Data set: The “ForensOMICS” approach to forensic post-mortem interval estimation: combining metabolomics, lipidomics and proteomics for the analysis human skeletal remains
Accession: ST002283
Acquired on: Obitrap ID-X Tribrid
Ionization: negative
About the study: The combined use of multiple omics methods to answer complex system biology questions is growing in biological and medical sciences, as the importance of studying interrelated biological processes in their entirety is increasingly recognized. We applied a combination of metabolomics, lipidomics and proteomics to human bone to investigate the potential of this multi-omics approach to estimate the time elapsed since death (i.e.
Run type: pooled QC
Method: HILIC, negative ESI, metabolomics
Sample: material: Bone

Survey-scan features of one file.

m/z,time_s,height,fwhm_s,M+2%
1042.585,383,5.2e4,4,-
761.555,383,4.6e4,5,-
369.157,383,1.4e5,250,-
750.526,383,1.3e5,5,-
596.487,383,9.7e4,5,-
781.582,383,7.3e4,7,-
807.628,383,7.0e4,5,-
837.549,383,5.0e4,5,-
617.353,384,1.4e5,103,-
849.606,384,8.3e4,21,-
519.476,384,4.6e4,25,-
829.616,384,1.5e5,8,69
1019.511,384,1.2e5,10,-
753.544,384,1.0e5,13,-
693.529,384,9.6e4,9,-
1013.494,384,8.6e4,9,-
1087.499,384,6.0e4,3,-
941.496,384,5.0e4,10,-
751.529,385,6.2e4,6,-
586.503,385,5.1e4,7,-
875.509,385,4.9e4,8,-
1051.735,386,7.0e4,5,-
644.380,386,6.2e4,18,-
720.548,386,6.1e4,8,-
879.527,386,6.0e4,5,-
850.608,386,5.4e4,20,-
764.553,386,1.9e5,6,-
833.612,386,1.5e5,9,-
977.688,386,8.5e4,41,-
861.542,386,7.8e4,7,-
766.583,386,7.7e4,9,-
1119.729,386,7.5e4,3,-
600.373,386,7.2e4,51,-
536.197,386,5.6e4,19,-
618.351,386,5.6e4,33,-
1014.497,386,5.3e4,11,-
535.384,386,5.0e4,33,-
753.375,387,1.4e5,4,-
741.819,387,1.4e5,4,-
742.811,387,6.0e4,5,-
754.389,387,5.8e4,5,-
832.538,387,1.1e5,8,-
867.514,387,1.1e5,6,-
900.524,387,5.5e4,9,-
575.466,387,5.5e4,19,-
787.573,387,5.4e4,7,-
1081.482,387,4.5e4,12,-
704.581,387,4.4e4,8,-
805.522,388,2.2e5,8,37
606.473,388,1.7e5,13,-
945.507,388,1.6e5,8,18
653.497,388,1.1e5,6,-
740.537,388,1.0e5,7,-
1003.704,388,9.0e4,47,-
439.352,388,6.2e4,13,-
831.524,388,5.3e4,8,-
747.322,388,4.5e4,4,-
719.544,388,1.3e5,8,-
873.509,388,9.8e4,10,-
889.493,388,6.2e4,9,-
1175.769,389,2.2e5,8,28
773.612,389,1.4e5,5,-
589.445,390,7.7e4,6,-
863.645,391,5.8e4,5,-
826.557,391,1.5e5,6,-
664.478,391,5.4e4,6,-
659.511,392,1.8e5,6,-
760.555,393,9.2e4,5,-
717.529,393,8.6e4,6,-
885.602,393,5.8e4,9,-
633.507,393,4.5e4,4,-
783.574,393,2.0e5,5,31
907.579,393,6.1e4,5,-
623.534,394,6.1e4,5,-
725.518,394,4.4e4,6,-
841.565,395,1.5e5,7,-
983.733,395,1.8e5,23,20
999.727,395,1.5e5,25,-
451.377,395,8.2e4,5,-
714.578,396,5.6e4,5,-
466.301,396,5.5e4,53,-
909.552,396,4.6e4,7,-
623.450,396,2.0e5,6,14
724.607,396,1.1e5,6,-
780.566,397,5.6e4,20,-
613.422,397,4.7e4,5,-
1013.707,397,4.4e4,23,-
845.636,398,1.5e5,7,-
1010.754,398,1.2e5,14,-
1025.745,398,1.2e5,20,22
753.548,398,9.5e4,9,-
772.374,398,9.0e4,33,-
439.282,398,6.7e4,16,-
775.531,398,5.4e4,7,-
781.580,399,1.7e5,6,-
1009.750,400,1.7e5,20,-
803.601,400,7.9e4,9,-
627.458,402,6.4e4,14,-
891.744,402,5.6e4,10,-
412.121,402,5.2e4,18,-
813.716,402,5.0e4,4,-
1005.830,402,4.5e4,10,-
997.713,402,1.5e5,27,-
525.293,402,9.5e4,5,-
767.601,402,7.5e4,11,-
938.531,402,6.7e4,7,-
870.544,403,1.9e5,6,14
807.596,403,1.4e5,7,-
971.693,403,5.4e4,11,-
696.505,403,5.4e4,8,-
605.476,404,1.7e5,13,-
967.740,404,1.7e5,14,19
833.612,404,1.1e5,6,-
779.564,404,8.0e4,9,-
908.629,404,7.7e4,5,-
959.678,404,5.6e4,31,-
823.627,404,1.6e5,28,-
517.298,404,6.5e4,19,-
795.624,404,6.4e4,11,-
581.524,404,6.3e4,5,-
666.459,404,5.9e4,3,-
720.545,404,4.9e4,5,-
679.561,404,4.6e4,6,-
714.504,405,1.1e5,6,-
595.539,405,1.1e5,5,-
998.716,405,9.5e4,22,-
593.488,405,1.9e5,6,-
698.583,405,1.3e5,5,43
725.603,405,7.7e4,5,-
508.471,405,6.0e4,5,-
680.581,405,5.2e4,6,-
598.503,406,7.5e4,6,-
705.554,406,7.2e4,5,-
590.490,406,6.0e4,5,-
761.579,407,2.3e5,6,-
993.756,407,2.2e5,15,25
837.642,407,2.0e5,7,-
949.693,407,1.7e5,11,23
600.518,407,1.4e5,6,-
584.487,407,1.1e5,5,-
596.487,407,9.8e4,6,-
606.322,407,6.2e4,16,-
896.559,407,4.3e4,6,-
667.513,408,5.2e4,5,-
812.547,408,8.6e4,6,-
734.531,408,8.0e4,5,45
847.628,408,6.1e4,28,-
607.486,408,4.6e4,5,-
971.704,408,4.4e4,12,-
616.513,409,2.4e5,5,-
879.536,409,8.0e4,5,-
690.557,409,5.6e4,5,-
873.605,409,1.2e5,7,-
801.544,409,9.7e4,8,-
509.455,409,8.9e4,5,-
807.537,409,6.7e4,5,36
982.833,409,6.6e4,4,-
947.522,409,5.4e4,7,-
1021.526,409,5.3e4,7,-
849.642,410,1.5e5,22,-
809.612,410,1.3e5,7,-
863.657,410,1.1e5,6,-
953.539,410,1.1e5,6,-
739.549,410,1.1e5,6,48
582.479,410,7.3e4,5,-
452.311,410,5.0e4,95,-
875.523,410,4.5e4,5,-
689.553,411,9.6e4,6,-
867.744,411,8.7e4,5,-
603.458,411,8.3e4,6,-
726.384,411,8.0e4,37,-
981.830,411,6.4e4,5,-
619.503,411,1.6e5,5,12
937.607,411,1.4e5,6,-
563.466,411,6.7e4,6,-
673.479,411,4.4e4,17,-
864.659,412,7.8e4,8,-
671.446,412,5.4e4,7,-
918.668,412,5.3e4,6,-
534.487,412,5.1e4,6,-
646.471,412,4.5e4,4,-
941.706,412,4.4e4,9,-
593.440,412,2.2e5,6,16
693.530,413,1.0e5,7,-
623.534,413,7.8e4,6,-
899.621,414,6.3e4,6,-
861.642,414,1.7e5,9,-
563.429,414,8.0e4,5,-
986.697,414,5.4e4,34,-
697.574,414,5.1e4,6,-
607.539,414,4.5e4,6,-
764.540,415,5.4e4,6,-
719.544,415,1.1e5,6,-
639.445,416,1.6e5,6,-
1139.226,416,1.4e5,5,106
862.646,416,1.2e5,7,-
985.694,416,8.5e4,26,-
1064.260,416,6.7e4,4,70
1093.235,417,1.0e5,5,85
387.095,417,6.4e4,6,-
706.597,417,6.0e4,6,-
897.553,418,1.2e5,6,-
618.472,418,1.8e5,6,12
707.544,418,1.7e5,7,-
965.540,418,5.9e4,4,-
751.550,418,5.3e4,3,-
810.563,418,4.4e4,5,-
701.552,419,4.3e4,6,-
781.615,419,1.1e5,6,21
831.565,419,6.6e4,8,-
795.624,420,7.8e4,15,-
905.661,420,4.3e4,7,-
893.760,421,1.9e5,5,25
1007.846,421,1.8e5,5,34
691.444,421,8.0e4,6,-
965.799,421,7.9e4,5,-
687.431,421,6.8e4,10,-
746.537,421,6.7e4,5,28
833.437,421,5.2e4,6,-
661.407,421,4.5e4,6,-
697.461,421,1.9e5,5,-
860.624,421,8.1e4,5,-
790.556,421,5.8e4,6,-
777.586,422,8.5e4,9,-
789.586,422,8.4e4,8,-
597.462,422,7.9e4,5,-
765.449,422,5.8e4,6,-
1123.980,422,5.6e4,4,-
837.642,422,1.8e5,8,17
559.344,422,1.8e5,36,-
775.595,422,6.5e4,8,-
605.334,422,4.8e4,7,-
759.431,422,4.6e4,7,-
667.513,423,1.1e5,5,-
875.618,423,6.7e4,8,-
730.328,423,6.0e4,8,-
702.505,423,5.9e4,7,-
785.591,423,1.7e5,9,23
681.529,423,5.3e4,6,-
1177.265,425,8.2e4,4,-
720.485,425,7.4e4,5,-
633.555,425,5.8e4,8,-
610.502,425,1.2e5,6,-
675.388,425,9.1e4,53,-
1175.266,425,5.3e4,4,-
598.478,426,1.4e5,5,74
967.687,426,7.1e4,8,-
633.522,426,5.8e4,2,-
852.624,426,5.7e4,32,-
645.520,426,4.9e4,7,-
861.603,426,4.7e4,9,-
643.550,427,1.7e5,5,-
607.512,427,1.5e5,5,-
660.539,427,6.2e4,4,-
411.268,427,5.4e4,8,-
612.517,427,4.7e4,9,-
559.305,427,4.4e4,10,-
863.658,427,2.3e5,6,-
546.464,427,2.0e5,5,30
485.271,427,1.6e5,5,-
573.482,427,1.4e5,5,-
947.676,427,1.0e5,5,-
1024.730,427,9.8e4,6,-
531.348,427,9.2e4,3,-
561.302,427,6.8e4,9,-
745.560,427,4.9e4,6,-
505.349,427,4.4e4,3,-
451.269,427,4.4e4,5,-
949.693,428,2.3e5,12,-
1007.732,428,2.0e5,10,-
379.278,428,1.9e5,6,-
953.678,428,1.8e5,6,-
788.542,428,1.7e5,9,-
873.605,428,1.6e5,6,-
421.297,428,1.5e5,8,-
899.622,428,1.2e5,5,-
405.302,428,1.2e5,37,-
909.661,428,1.1e5,7,-
955.692,428,1.1e5,6,94
699.539,428,1.1e5,5,-
978.685,428,1.1e5,6,-
739.534,428,1.1e5,5,-
865.637,428,1.1e5,5,-
570.337,428,9.8e4,13,-
1022.714,428,9.7e4,5,-
971.689,428,9.2e4,5,-
901.635,428,8.6e4,5,-
825.606,428,8.3e4,30,34
445.220,428,8.2e4,6,-
931.685,428,7.9e4,7,-
939.702,428,7.8e4,7,-
380.271,428,7.8e4,8,-
1016.720,428,7.7e4,5,-
969.678,428,7.7e4,3,-
803.600,428,7.4e4,14,-
477.268,428,7.3e4,3,-
842.597,428,7.3e4,6,-
1021.711,428,7.3e4,5,-
527.288,428,7.2e4,11,-
616.456,428,6.3e4,3,-
904.613,428,6.1e4,5,-
993.703,428,6.1e4,9,-
1029.728,428,6.0e4,4,107
1004.702,428,5.9e4,6,-
868.612,428,5.3e4,6,-
871.700,428,5.3e4,6,-
855.610,428,5.2e4,6,-
1011.704,428,5.2e4,6,108
999.726,428,2.4e5,5,38
677.500,428,2.3e5,4,13
452.921,428,2.2e5,20,-
1005.718,428,2.1e5,7,-
384.933,428,2.0e5,34,-
887.619,428,2.0e5,5,-
983.729,428,1.9e5,7,29
446.904,428,1.8e5,22,-
514.891,428,1.8e5,18,-
952.670,428,1.4e5,5,-
1039.760,428,1.2e5,6,40
998.711,428,1.2e5,6,-
995.697,428,1.1e5,6,-
951.667,428,1.1e5,5,-
893.668,428,1.0e5,13,-
867.652,428,1.0e5,6,-
582.878,428,1.0e5,10,-
746.574,428,9.7e4,4,-
851.621,428,9.5e4,18,-
1065.777,428,9.4e4,20,-
588.895,428,8.8e4,18,-
616.505,428,8.5e4,5,-
761.516,428,7.8e4,5,-
883.642,428,6.1e4,6,-
508.874,428,6.1e4,21,-
907.684,428,6.0e4,8,-
977.683,428,6.0e4,6,-
1015.707,428,5.8e4,6,-
1011.758,428,5.7e4,4,-
873.715,428,5.5e4,5,-
815.574,428,5.4e4,4,-
955.605,428,5.2e4,5,-
705.528,428,5.1e4,3,-
841.592,428,4.9e4,9,-
736.549,428,4.8e4,6,-
404.289,428,4.8e4,10,-
718.853,428,4.7e4,18,-
879.607,428,4.5e4,3,-
644.849,428,4.3e4,12,-
1023.727,429,1.5e5,6,-
973.696,429,1.2e5,6,-
626.534,429,1.2e5,5,-
925.652,429,1.1e5,6,74
681.505,429,1.0e5,6,66
933.699,429,8.7e4,13,-
881.628,429,5.3e4,10,-
1056.752,429,5.1e4,6,-
709.527,429,4.7e4,6,-
395.264,429,1.6e5,7,-
590.490,429,1.4e5,5,-
534.282,429,8.9e4,6,-
509.350,429,8.5e4,34,-
708.522,429,6.0e4,6,-
569.334,430,2.3e5,17,-
600.518,430,2.2e5,5,-
520.908,430,1.3e5,23,-
617.509,430,1.2e5,5,-
795.592,430,8.2e4,8,-
431.191,430,7.1e4,8,-
438.287,430,6.0e4,8,-
878.596,430,5.5e4,6,-
576.861,430,5.2e4,18,-
608.454,431,2.4e5,12,12
817.617,431,1.3e5,8,-
630.474,431,9.8e4,7,-
786.562,431,5.2e4,6,-
700.486,431,2.1e5,7,-
530.368,431,1.4e5,130,-
585.430,431,6.3e4,5,-
768.473,431,5.7e4,5,-
594.470,431,4.8e4,6,-
510.879,431,4.7e4,34,-
659.448,432,1.7e5,6,-
697.408,432,6.5e4,26,-
676.391,432,4.6e4,46,-
913.634,432,6.4e4,7,-
722.510,432,6.3e4,5,-
894.671,432,5.6e4,12,-
536.475,432,4.6e4,6,-
607.493,433,2.4e5,6,11
659.571,433,1.2e5,4,-
919.686,434,1.1e5,22,-
519.388,434,6.9e4,19,-
633.341,434,6.2e4,59,-
559.344,434,2.0e5,32,-
781.616,434,9.8e4,5,-
772.374,434,9.3e4,15,-
941.835,434,6.2e4,4,-
730.328,434,5.9e4,13,-
563.464,434,4.6e4,6,-
919.599,434,4.3e4,15,-
1008.849,434,4.3e4,6,-
